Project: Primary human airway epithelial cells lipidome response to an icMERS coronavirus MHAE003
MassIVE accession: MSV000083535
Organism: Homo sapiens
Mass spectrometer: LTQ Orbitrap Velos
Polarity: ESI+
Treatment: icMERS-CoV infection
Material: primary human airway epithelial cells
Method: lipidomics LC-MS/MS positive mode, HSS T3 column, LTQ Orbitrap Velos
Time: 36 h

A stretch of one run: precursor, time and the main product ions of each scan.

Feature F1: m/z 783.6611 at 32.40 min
106.9159 4
146.9812 80
184.0728 100
185.0754 12
205.0944 5
228.0608 5
232.9945 5
254.7673 5
277.9101 5
290.6964 7
312.0289 4
313.0510 4
359.3404 5
433.9411 5
482.3621 4
578.5176 34
591.4421 5
600.5004 37
604.5906 4
676.3258 5
683.6094 5
724.4946 12

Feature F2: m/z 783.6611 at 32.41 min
184.1718 5
381.3228 2
498.7194 2
499.4841 3
500.4869 2
501.3377 2
503.5525 2
516.1862 3
559.6559 2
598.8170 2
599.8315 7
600.8051 15
627.7753 2
642.8920 4
653.6742 2
659.8152 2
685.8243 3
686.7778 2
693.8861 2
695.7366 2
696.7432 2
706.7563 2
720.6896 3
723.7836 38
724.7699 100
725.7546 10
727.7635 2
737.9539 2
740.9530 2
747.6841 5
749.9762 2
751.7407 2
764.9874 3
765.8785 24
766.8206 7
780.0149 2

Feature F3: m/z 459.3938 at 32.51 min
137.0535 7
158.0436 4
167.2117 3
175.0598 11
189.1300 3
249.3138 3
287.3122 2
301.3003 3
303.3015 3
333.3614 6
335.3943 3
340.3864 18
341.4053 8
347.3724 4
357.3878 5
359.3499 3
361.4100 5
375.4576 4
383.2218 3
385.3532 3
395.4759 4
399.3779 15
400.4370 4
401.3957 13
402.3699 4
403.3120 91
404.1071 7
413.4015 9
414.5109 7
415.4973 3
423.3987 9
424.5137 4
427.3924 4
441.4206 100
442.4878 41
450.2490 4

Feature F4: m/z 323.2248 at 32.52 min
85.0369 22
151.0971 100
203.8508 54
205.0953 26
213.1891 48
227.2715 30
249.2682 38
313.7889 33

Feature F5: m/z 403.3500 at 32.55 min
149.1809 8
159.1507 11
160.1887 8
163.2118 11
164.1786 10
175.1722 26
176.1750 22
177.1686 8
189.2253 13
203.2399 9
204.2382 9
212.2680 9
214.2598 9
216.2661 12
217.2065 10
218.2551 10
229.2862 9
230.2831 14
232.2882 13
243.2495 11
244.2946 16
248.2705 14
253.3095 10
254.2921 25
258.3243 25
271.3055 12
272.3325 24
275.3224 10
310.3789 10
342.4215 23
365.6668 11
367.4457 63
385.4279 100

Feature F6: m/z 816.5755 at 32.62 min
184.1407 9
265.1850 1
309.2838 3
353.3611 2
385.4358 5
397.4328 1
441.4449 1
532.3530 1
547.5519 4
631.7690 49
632.6888 1
662.6997 1
667.7533 1
674.7659 1
675.7885 3
702.7015 36
711.7815 2
755.8232 3
757.7437 2
780.7332 2
781.8069 1
782.7831 1
798.8303 47
799.8500 100
800.7012 2

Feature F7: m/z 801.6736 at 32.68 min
95.0852 8
106.9163 7
124.9993 7
184.0728 100
203.0546 6
264.8361 6
283.0179 63
300.9996 6
397.0871 5
442.1269 5
463.2199 15
519.4539 7
679.2804 5
773.4390 6

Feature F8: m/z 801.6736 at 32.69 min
184.1992 7
283.1271 22
357.4259 3
390.6917 3
438.4781 7
493.6650 5
516.6820 7
517.4860 14
519.5579 10
541.6084 11
559.6583 4
565.0529 4
579.6210 3
595.0403 6
616.6753 35
625.6663 11
628.5485 5
629.7209 4
658.9738 4
660.8308 13
678.0195 4
682.6779 8
689.6527 3
703.8353 5
714.7028 8
727.6909 4
737.7946 4
741.7704 7
742.7299 21
743.7357 8
749.7118 6
750.9318 3
757.5961 4
765.7905 15
783.7209 100
784.7418 14

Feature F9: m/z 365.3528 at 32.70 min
123.1351 27
137.1218 38
157.1932 39
183.2106 28
203.2165 26
213.2395 34
291.3179 26
307.3791 81
330.4114 30
348.1595 100
348.7636 17

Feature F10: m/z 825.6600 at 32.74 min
269.2199 2
423.4431 48
424.4616 100
425.4757 59
519.2725 1
530.4781 1
540.4884 1
541.5288 2
565.7661 2
592.5083 1
640.7596 3
643.1125 1
684.8350 4
695.8026 2
701.7954 2
702.8947 2
716.7756 1
739.0171 2
740.6840 1
764.0369 1
765.1434 2
765.8403 2
766.7922 7
767.6807 1
769.6500 2
778.5970 2
780.7640 2
781.8232 1
782.7916 3
784.4907 2
789.8287 2
790.7267 2
793.7128 1
807.8590 16
808.8125 5
816.5699 2

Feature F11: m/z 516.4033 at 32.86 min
209.1684 2
228.2842 8
315.8422 2
340.6747 3
345.4149 10
354.4191 2
379.6882 2
385.4060 2
400.9973 2
405.2459 2
431.3206 9
437.4760 2
439.3931 4
442.5436 2
444.5032 2
453.4612 13
454.4650 2
456.4910 4
460.4836 58
461.4987 4
470.6624 7
471.5673 100
472.4508 6
473.3934 4
480.4158 4
481.6510 3
488.7351 3
496.7037 2
498.6821 39
499.5712 25
500.3482 2
507.6830 16

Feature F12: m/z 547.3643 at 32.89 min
195.1376 2
221.2448 3
237.2670 2
281.2171 2
291.2716 2
294.7819 2
321.3983 2
365.7245 2
367.3551 2
407.4810 5
408.4952 3
415.3910 2
459.5524 2
466.4611 2
483.5609 4
484.5814 4
486.7554 5
488.6537 7
489.5905 16
490.5318 8
491.4502 6
501.7239 9
502.7654 8
503.8502 2
505.5054 5
511.5317 6
514.7236 29
515.6557 40
516.7623 5
517.6588 2
519.7061 2
528.6139 22
529.6046 100
530.5812 30

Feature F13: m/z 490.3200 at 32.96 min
178.8969 1
234.1577 2
235.1601 2
251.1607 2
252.1680 3
253.1693 2
321.1243 5
322.1278 9
377.1871 37
378.1901 100
433.2489 11
434.2530 59
452.0638 1
490.3147 17

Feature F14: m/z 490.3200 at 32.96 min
377.4287 3
378.4328 8
432.8834 2
433.5119 23
434.4451 100
435.1212 7
471.6851 1
473.5774 20

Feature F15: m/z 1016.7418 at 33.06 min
229.2444 8
230.0150 2
271.3191 46
272.2958 3
315.3615 13
359.3579 62
360.4390 2
403.4617 13
424.3886 1
425.4641 1
491.6004 5
532.5690 2
534.6181 2
535.6691 6
585.7148 1
597.8667 2
603.7202 2
623.5775 1
678.0786 1
692.8926 2
711.7687 1
773.8630 17
799.7822 2
811.0885 2
817.1542 1
817.8367 4
896.8501 3
929.3430 2
931.7594 11
934.6821 2
956.9106 1
985.0166 2
998.2814 2
999.0712 24
1000.0103 100
1001.1178 1

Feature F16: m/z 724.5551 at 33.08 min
210.2411 29
211.0688 2
227.2777 100
228.0272 4
271.3016 2
331.3102 2
359.4461 2
599.7188 2
600.7145 1
603.6101 1
604.5956 2
625.7123 9
626.7340 9
630.7609 7
631.7811 1
639.3680 1
656.5712 1
661.7406 1
663.1862 2
664.7173 2
666.7737 2
679.7935 1
681.8435 3
688.7925 2
705.5782 1
706.7104 8
707.6791 13

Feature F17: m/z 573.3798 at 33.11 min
140.9067 4
233.2868 5
241.2815 6
289.2975 5
329.3855 8
338.3142 5
372.4164 5
400.4391 5
412.7527 5
440.4269 6
446.8011 5
452.1958 9
453.4874 5
473.1040 6
488.4037 6
492.8825 16
497.2826 6
502.5334 5
511.3666 7
513.5438 11
514.5895 11
515.6736 34
516.5710 11
517.7540 14
518.6852 5
525.5609 6
528.6537 8
529.7228 5
537.8630 24
538.9572 6
541.7575 9
554.5316 17
555.5652 100
556.5995 19
564.6071 19
565.2481 9

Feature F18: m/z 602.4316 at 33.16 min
409.4931 3
416.5013 3
435.1457 2
459.4520 4
476.5106 2
481.5851 2
489.5148 4
490.6624 2
497.4973 2
500.6778 2
502.7719 2
503.6813 2
513.6792 4
515.4995 100
516.2454 4
517.3860 5
518.6129 3
521.6244 2
528.5819 4
529.9082 2
541.8880 2
542.5251 3
543.6153 3
544.4932 3
545.6370 4
546.5287 6
557.5986 4
558.6697 3
559.6076 2
567.6047 3
570.6730 2
583.8430 12
584.7712 26
585.6076 33
593.0762 2
594.2328 2

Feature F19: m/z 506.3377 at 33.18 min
180.2054 3
227.1002 3
302.3594 3
333.2309 2
348.3121 3
361.3948 4
362.2238 5
364.4408 4
365.4322 4
378.4462 5
404.4110 5
405.2684 5
409.4421 2
413.3757 4
417.2689 3
419.4525 6
421.2592 13
425.3449 3
427.0378 5
431.4654 5
443.5259 6
444.5260 6
449.6735 6
453.4028 3
459.8538 4
460.7026 8
461.5122 62
462.5135 5
470.7224 15
471.5268 5
478.6503 5
487.6871 8
488.5919 100
489.5714 35
497.9691 9

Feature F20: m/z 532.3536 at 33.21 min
214.9147 4
235.2820 5
283.1761 4
292.3368 4
308.3196 5
323.3464 4
345.9464 4
361.3831 8
372.3591 5
391.7888 4
406.4528 6
417.3073 5
420.4978 8
433.9790 4
445.4995 4
447.3646 38
448.1814 4
460.9728 4
469.4727 19
471.8280 7
472.6542 25
474.9194 14
475.5781 11
476.4686 100
485.6813 10
486.7498 5
487.6658 10
488.7251 13
489.4855 45
490.3531 14
497.5038 13
500.6111 7
513.7487 9
514.6167 87
515.4849 38
516.1295 8

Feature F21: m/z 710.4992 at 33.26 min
179.2182 5
184.1205 6
195.0979 100
347.6694 3
383.3231 3
519.7021 3
525.6293 5
547.6289 4
563.6098 5
569.6838 7
578.8686 3
585.9214 6
589.6943 4
611.8768 8
612.7720 11
617.4391 4
623.4983 4
625.4427 5
636.7446 6
647.6011 5
649.6846 6
650.7985 9
651.6842 8
652.6704 15
664.8113 5
665.7820 6
666.8705 5
667.6715 4
673.6642 4
674.9907 20
677.8357 5
678.6506 4
683.6611 3
691.8197 16
692.7557 33
693.7803 21

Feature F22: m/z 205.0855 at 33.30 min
95.1054 3
123.1583 8
133.0575 4
145.1793 15
147.0572 12
150.0507 3
161.1274 18
163.1577 100
164.1562 18
185.9673 2
187.9721 11

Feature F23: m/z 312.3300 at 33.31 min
97.0835 100
227.2440 86
240.2779 39
251.3069 49

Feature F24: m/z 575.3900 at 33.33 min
249.2872 3
265.3314 5
379.2997 3
421.4631 6
431.4931 3
445.7054 5
463.5386 15
487.5806 19
488.7374 4
491.5232 3
493.5568 5
497.5789 5
499.7125 4
501.4410 5
502.7870 4
505.4797 3
511.7224 4
512.5122 3
513.6624 14
514.5442 7
515.4951 73
516.4984 100
517.6102 39
518.9247 54
529.6030 24
530.5234 84
531.4979 7
532.7671 3
539.4773 12
540.6464 6
543.5737 4
545.6754 6
556.7579 23
557.6437 88
558.5944 9
566.1321 8

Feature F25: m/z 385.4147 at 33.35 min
95.0850 2
97.0650 2
97.1008 2
103.0751 4
104.0788 2
109.0647 2
109.1005 1
111.1171 1
123.1164 2
144.0629 1
149.0590 2
188.0822 6
189.0905 24
217.1218 100
270.3144 3
271.3174 2
299.3109 1
323.3290 2
324.3253 5
329.1296 6
366.3701 2
367.3357 5

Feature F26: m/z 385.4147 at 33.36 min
85.1140 3
189.1935 12
189.9572 1
213.2227 1
217.2746 100
225.2309 1
293.3399 4
301.3757 2
313.2403 2
326.2133 1
330.4030 1
342.3985 1
353.3929 1
366.4133 5
367.4550 45
368.4564 12

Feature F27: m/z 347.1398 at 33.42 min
135.0800 1
197.0357 17
215.0462 4
291.0774 100
347.1399 56

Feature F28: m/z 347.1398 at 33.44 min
123.1292 2
135.0666 4
163.1249 1
177.2284 2
197.1913 2
207.2129 3
235.2004 2
247.2973 2
259.2594 1
287.3535 2
291.1916 100
292.0105 6
305.1927 1

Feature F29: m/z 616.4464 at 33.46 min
349.2705 8
429.3018 7
476.5794 24
477.7496 17
481.2781 11
493.6774 7
498.5451 8
503.6509 71
515.5268 61
516.5963 33
517.5520 75
518.7789 25
529.6257 52
530.7817 19
531.5708 23
532.4316 9
535.5844 10
545.5665 10
553.5817 12
554.5189 14
556.5490 8
557.6357 24
558.5803 21
559.6818 21
560.5479 10
567.6492 10
570.7185 10
571.6946 29
580.9825 10
584.6799 8
586.7078 8
597.7771 12
598.6794 72
599.6727 100
600.4092 10
607.7080 22

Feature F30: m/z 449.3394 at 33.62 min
109.1381 20
123.0160 27
149.1701 13
165.1765 19
251.2433 10
293.3402 13
295.2620 10
305.3459 8
319.3240 11
327.2875 8
329.3445 13
336.3636 8
347.3900 19
349.4026 17
351.4344 24
365.4089 10
373.4432 22
375.4586 40
376.4521 21
385.3165 11
389.4582 100
390.3246 13
391.4675 56
392.8897 22
403.4383 32
417.4103 12
419.7210 19
432.4240 48
433.2614 12
441.0866 9
